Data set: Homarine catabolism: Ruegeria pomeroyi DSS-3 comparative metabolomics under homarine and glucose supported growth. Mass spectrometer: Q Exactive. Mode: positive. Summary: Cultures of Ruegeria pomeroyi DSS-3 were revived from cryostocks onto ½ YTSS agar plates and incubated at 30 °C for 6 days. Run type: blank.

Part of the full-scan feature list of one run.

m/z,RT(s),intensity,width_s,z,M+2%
99.0557,498,2.2e5,4,-,-
103.0870,498,2.2e5,4,-,-
131.0817,498,2.1e5,7,-,-
85.0766,498,2.1e5,4,-,-
114.0665,498,2.0e5,4,-,-
126.0663,498,1.9e5,4,-,-
128.0820,498,1.8e5,7,-,-
115.0869,498,1.8e5,4,-,-
110.0716,498,1.7e5,4,-,-
88.0763,502,1.9e5,142,-,-
134.0813,504,6.3e5,20,1,-
124.8975,510,1.7e5,26,-,-
112.0508,512,2.3e5,8,-,-
118.0654,513,3.7e5,13,-,-
105.0743,513,2.3e5,31,-,-
126.8954,514,1.7e5,26,-,-
112.0509,516,2.3e5,7,1,-
104.0710,517,5.1e6,31,-,-
86.0606,517,4.1e5,33,-,-
234.0770,518,4.4e5,36,-,-
139.0503,518,1.9e5,18,1,6
62.0608,519,3.4e5,37,1,-
126.1366,522,1.5e6,26,-,-
123.1000,522,1.7e5,124,-,-
80.1316,523,5.1e5,26,-,-
218.0626,523,2.2e5,16,1,-
177.0361,524,3.2e6,16,1,-
130.1591,524,9.3e5,53,1,-
193.0101,524,5.9e5,15,1,9
258.1175,524,2.4e5,17,1,-
331.0828,525,5.9e5,10,1,-
155.0541,526,2.2e7,17,1,-
154.0571,526,4.0e5,17,-,-
156.0515,526,2.6e5,17,1,-
138.0276,526,1.8e5,17,-,-
154.0510,526,1.8e5,17,2,-
61.0404,527,2.7e5,112,-,-
152.0567,527,1.9e5,17,-,-
338.3416,533,4.0e5,109,1,-
194.0846,536,3.2e5,81,-,-
212.0951,537,6.1e6,86,-,-
118.0865,539,4.9e6,1043,-,-
215.0815,542,4.7e5,15,-,-
118.0654,542,4.6e5,19,-,-
62.0608,544,1.7e5,33,-,-
122.0814,545,1.6e6,12,1,-
118.0654,553,4.1e5,13,-,-
88.1126,554,3.5e5,28,-,-
158.1176,563,1.1e6,13,1,-
213.0985,563,4.6e5,88,-,-
121.1022,563,2.1e5,14,-,-
123.1147,565,3.7e6,14,1,-
77.1097,565,2.9e5,9,-,-
116.0709,565,1.9e5,16,-,-
122.1084,566,8.7e5,13,-,-
194.1176,566,5.3e5,16,-,-
77.1097,568,2.5e5,5,-,-
873.0748,576,1.9e5,32,-,-
550.0630,577,3.4e5,34,-,-
177.0435,578,5.7e5,40,-,-
551.0616,578,4.9e5,36,-,-
115.0869,578,2.5e5,13,-,-
450.0478,578,1.8e5,41,-,-
144.0655,579,2.6e6,14,1,-
342.0442,579,3.0e5,40,-,-
130.0500,579,2.6e5,16,-,-
84.0450,579,2.0e5,14,-,-
161.0920,580,8.0e6,16,1,-
714.0646,580,7.7e5,38,-,-
712.0678,580,7.4e5,37,-,-
503.0509,580,2.3e5,40,-,-
658.0666,580,2.1e5,37,-,-
446.0536,581,7.2e5,41,-,-
499.0568,581,5.9e5,42,1,79
605.0630,581,3.0e5,33,-,-
391.0532,581,2.9e5,41,-,-
660.0638,581,2.5e5,39,-,-
874.0736,581,2.0e5,32,1,65
719.0580,582,1.3e6,43,-,-
553.0586,582,7.1e5,34,-,-
554.0571,582,6.2e5,35,1,38
607.0599,582,3.3e5,34,1,-
442.0596,582,2.5e5,42,-,-
662.0606,582,1.7e5,40,-,-
340.0472,583,7.8e5,40,-,-
552.0601,583,7.5e5,34,-,-
448.0507,583,4.6e5,43,-,-
721.0549,583,4.4e5,41,1,-
283.0498,583,1.9e5,37,-,-
713.0668,583,7.0e6,43,-,-
711.0699,583,5.9e6,43,-,-
715.0638,583,5.6e6,43,1,57
709.0728,583,3.0e6,42,1,-
338.0500,583,9.2e5,42,-,-
707.0759,583,7.7e5,41,-,-
444.0565,583,6.5e5,41,1,-
179.0405,583,5.5e5,41,-,-
97.0765,583,4.6e5,4,-,-
336.0530,583,4.4e5,40,-,-
98.0717,583,3.2e5,4,-,-
285.0468,583,2.9e5,41,-,-
112.0872,583,2.2e5,5,-,-
181.0376,583,2.1e5,35,-,-
124.0870,583,1.8e5,5,-,-
495.0628,583,1.8e5,37,-,-
198.0106,583,1.7e5,31,-,-
393.0502,584,3.0e5,40,-,-
418.5532,584,1.8e5,31,-,-
287.0439,584,1.8e5,41,-,-
497.0598,586,5.0e5,40,-,-
118.0654,586,4.1e5,22,-,-
606.0617,586,2.4e5,28,-,-
136.1121,598,2.3e5,37,-,-
247.0577,601,2.0e5,9,-,-
143.0815,603,5.4e5,10,1,-
162.0761,605,3.2e7,8,1,1
144.0656,605,3.1e6,8,1,-
98.0605,605,2.9e6,8,1,-
116.0709,605,1.1e6,8,1,42
102.1282,607,7.7e5,23,-,-
60.0582,607,1.8e5,86,-,-
80.9485,610,2.3e5,11,-,-
190.1074,610,3.2e5,67,1,-
104.0710,613,4.0e6,62,1,-
234.0771,617,4.4e5,95,1,-
86.0606,617,3.2e5,63,-,-
158.1540,618,2.2e5,35,-,-
158.1176,620,1.8e5,13,1,-
118.0654,623,3.7e5,15,-,-
130.0472,630,7.8e5,13,1,5
174.0110,630,2.4e5,14,-,-
152.0290,630,2.1e5,12,-,-
118.0654,641,3.9e5,13,-,-
128.9536,644,2.3e5,37,-,-
129.0660,651,2.8e5,13,1,-
141.1134,654,5.7e5,4,1,-
101.0714,654,4.6e5,4,-,-
87.0922,654,3.1e5,5,-,-
98.0717,654,1.9e5,4,-,-
181.1273,663,1.8e5,40,-,-
138.0883,664,1.7e5,23,-,-
60.0582,665,1.8e5,6,1,-
93.0743,666,5.8e6,10,1,-
191.0404,669,4.0e5,11,1,-
151.0478,669,2.4e5,10,1,-
185.0324,669,1.9e5,11,-,-
169.0584,670,2.3e6,11,1,-
171.0764,670,1.1e6,11,1,-
147.0764,671,2.3e7,11,1,1
130.0500,671,1.3e7,11,1,1
84.0450,671,2.6e6,11,1,-
101.0714,671,2.9e5,10,1,-
138.0883,671,1.8e5,23,-,-
148.0737,671,1.7e5,10,-,-
354.0589,672,2.1e5,19,1,-
353.0555,674,2.0e6,17,-,-
375.0375,674,3.7e5,17,1,-
118.0654,675,4.3e5,56,-,-
60.0582,675,2.0e5,15,-,-
431.0329,676,2.3e5,18,1,-
83.0610,687,3.3e6,818,1,-
64.0165,687,4.5e5,150,-,-
60.0582,696,1.7e5,17,-,-
148.0604,698,1.6e7,11,1,1
192.0244,698,6.4e5,14,1,-
102.0554,698,6.4e5,12,1,-
170.0424,698,2.1e5,8,-,-
130.0500,699,3.3e6,12,1,1
84.0450,699,1.9e6,12,1,-
226.0378,699,2.8e5,14,1,-
106.0503,699,2.1e5,12,-,-
62.0608,700,8.6e5,235,-,-
171.0764,700,3.2e5,12,-,-
118.0654,702,3.5e5,4,-,-
60.0582,704,1.8e5,4,-,-
60.0582,711,2.0e5,12,-,-
377.1456,712,6.5e6,14,1,2
372.1903,712,1.9e6,13,-,-
376.1422,712,8.7e5,14,-,-
371.1869,712,2.8e5,13,-,-
393.1196,713,4.6e5,14,-,-
346.0094,714,5.7e5,13,1,2
118.0654,714,3.9e5,40,-,-
176.1030,730,1.9e5,12,1,-
167.0230,738,4.0e5,10,1,-
173.0307,743,3.9e5,11,1,4
216.9946,744,2.0e5,11,-,-
377.1457,762,1.8e6,14,1,2
372.1903,762,5.7e5,14,-,-
376.1423,762,2.5e5,13,-,-
144.9275,805,1.7e5,64,-,-
128.9536,806,6.4e5,66,-,-
369.0505,815,3.9e5,16,1,3
141.1135,825,1.3e6,4,1,-
87.0923,825,1.2e6,6,-,-
101.0714,825,1.0e6,4,-,-
156.9907,825,6.1e5,4,-,-
97.0765,825,4.8e5,4,-,-
98.0717,825,4.8e5,4,-,-
117.0661,825,4.2e5,5,-,-
69.0455,825,3.8e5,4,-,-
103.0870,825,3.3e5,4,-,-
111.0920,825,2.8e5,4,-,-
126.1027,825,2.7e5,6,-,-
113.0713,825,2.7e5,4,-,-
89.0715,825,2.6e5,4,-,-
131.0816,825,2.4e5,9,-,-
99.0558,825,2.3e5,4,-,-
87.0559,825,2.2e5,4,-,-
117.1025,825,2.2e5,7,-,-
115.0869,825,2.1e5,4,-,-
140.0818,825,2.1e5,4,-,-
73.0767,825,2.0e5,4,-,-
102.0666,825,1.9e5,4,-,-
85.0766,825,1.8e5,4,-,-
127.0868,825,1.7e5,4,-,-
164.9205,833,2.5e5,11,-,-
142.9386,834,3.2e5,15,-,-
262.8878,835,2.0e5,12,-,-
141.1134,851,1.6e6,4,1,-
144.9821,851,1.2e6,27,1,47
101.0714,851,1.0e6,4,-,-
87.0922,851,9.9e5,7,-,-
69.0454,851,4.5e5,4,-,-
117.0661,851,3.7e5,4,-,-
98.0717,851,3.3e5,4,-,-
97.0765,851,3.1e5,4,-,-
75.0560,851,3.0e5,5,-,-
103.0870,851,3.0e5,4,-,-
89.0715,851,2.4e5,4,-,-
113.0712,851,2.2e5,4,-,-
99.0557,851,2.2e5,4,-,-
87.0559,851,2.2e5,4,-,-
102.0666,851,2.1e5,4,-,-
73.0767,851,2.0e5,4,-,-
115.0868,851,1.9e5,6,-,-
244.0237,852,2.2e5,18,-,-
260.0012,852,1.9e5,18,1,-
707.9975,853,4.2e5,8,1,27
133.0278,854,6.4e6,9,-,-
363.0154,854,9.1e5,8,-,-
230.9951,854,7.8e5,8,-,-
478.0096,854,7.2e5,8,1,16
593.0034,854,6.8e5,8,1,25
135.0236,854,2.9e5,9,-,-
250.0175,854,2.6e5,8,-,-
137.9832,854,2.5e5,32,-,-
822.9914,854,1.8e5,9,1,31
248.0216,855,2.9e6,8,-,-
60.0582,855,2.1e5,10,-,-
252.9770,855,1.8e5,30,-,-
114.0916,857,2.5e5,404,-,-
118.0654,866,4.9e5,194,-,-
262.8879,870,2.2e5,19,-,-
142.9386,871,3.3e5,35,-,-
104.0710,875,8.1e5,206,-,-
164.9205,882,2.5e5,81,-,-
64.0165,895,2.4e5,44,-,-
62.0608,897,6.5e5,237,-,-
114.0916,912,2.4e5,22,-,-
147.0996,923,3.3e5,98,-,-
74.0971,931,4.8e6,60,-,-
148.1058,934,3.9e6,102,1,-
75.1005,934,2.2e5,58,-,-
165.1325,935,1.0e6,100,-,-
118.0654,947,4.7e5,78,-,-
64.0165,949,2.0e5,25,-,-
64.0165,959,2.4e5,17,-,-
128.9536,964,5.0e5,253,-,-
154.9902,966,1.8e5,4,-,-
64.0165,980,1.8e5,18,-,-
64.0165,1005,2.1e5,18,-,-
94.0656,1041,5.6e5,59,1,-
118.0654,1041,4.5e5,16,-,-
118.0654,1048,5.0e5,11,-,-
118.0654,1055,4.3e5,4,-,-
100.1125,1055,2.0e5,90,-,-
118.0654,1075,4.7e5,12,-,-
157.0738,1078,4.6e5,223,-,-
118.0654,1086,5.4e5,7,-,-
60.0582,1088,2.5e5,255,-,-
118.0654,1089,5.6e5,43,-,-
60.0582,1128,2.2e5,37,-,-
118.0654,1147,4.9e5,27,-,-
118.0654,1167,4.8e5,17,-,-
60.0582,1168,2.4e5,17,-,-
60.0582,1185,2.2e5,11,-,-
118.0654,1191,5.4e5,24,-,-
60.0582,1192,2.2e5,8,-,-
60.0582,1199,2.1e5,14,-,-
60.0582,1216,2.0e5,7,-,-
118.0654,1224,5.6e5,27,-,-
60.0582,1224,2.3e5,8,-,-
60.0645,1230,8.9e5,682,-,-
60.0582,1230,2.8e5,13,1,-
184.1239,1237,2.5e5,31,-,-
185.1272,1238,5.9e6,31,-,-
60.0582,1243,2.4e5,15,-,-
118.0654,1246,5.5e5,15,-,-
118.0654,1253,5.4e5,9,1,-
60.0582,1255,2.2e5,11,-,-
118.0654,1274,5.6e5,24,-,-
60.0582,1274,2.1e5,11,-,-
60.0582,1281,2.2e5,33,-,-
118.0654,1284,5.5e5,11,-,-
118.0654,1298,5.8e5,10,-,-
60.0582,1313,2.2e5,22,-,-
60.0582,1356,2.3e5,110,-,-
118.0654,1368,6.3e5,70,-,-
123.0405,1395,1.5e6,325,-,-
164.0668,1396,1.5e6,610,-,-
180.0444,1396,7.2e5,422,-,-
139.0179,1397,1.6e6,576,-,-
125.0380,1398,2.3e5,39,-,-
74.0607,1402,4.5e5,11,-,-
103.0870,1414,3.1e5,10,-,-
125.0380,1414,2.1e5,18,-,-
61.0485,1415,2.8e5,50,-,-
62.0608,1420,1.9e5,18,-,-
125.0380,1438,2.1e5,22,-,-
125.0380,1443,2.2e5,9,-,-
124.0413,1443,2.0e5,38,-,-
91.0507,1445,2.2e5,23,-,-
97.0765,1449,2.5e5,19,-,-
87.0559,1450,5.2e5,25,-,-
114.0665,1451,2.5e5,19,-,-
93.0219,1454,2.6e5,40,-,-
97.9918,1455,1.0e6,143,-,-
124.0871,1458,3.3e5,31,-,-
61.0486,1460,4.3e5,7,-,-
118.0654,1462,1.0e6,100,-,-
100.0248,1462,2.8e5,89,-,-
84.0562,1462,1.8e5,51,-,-
83.0610,1465,4.4e5,9,-,-
99.0557,1466,3.1e5,48,-,-
124.0413,1466,1.8e5,14,-,-
141.0509,1470,7.0e5,122,-,-
182.0775,1471,3.5e5,111,-,-
93.0219,1471,2.9e5,27,-,-
74.0971,1472,6.2e5,13,-,-
125.0380,1475,2.1e5,23,-,-
74.0971,1480,6.7e5,25,-,-
87.0559,1481,7.7e5,35,-,-
114.0665,1481,3.7e5,33,-,-
112.0872,1481,2.2e5,30,-,-
116.0022,1485,3.1e5,82,-,-
113.0712,1488,4.0e5,65,-,-
154.9902,1491,2.1e6,4,-,-
118.0654,1491,2.0e6,16,-,-
228.0688,1491,1.9e6,4,1,-
113.9640,1491,1.1e6,4,-,-
170.0270,1491,3.1e5,4,-,-
230.0845,1491,2.1e5,5,-,-
146.9803,1491,1.7e5,4,-,-
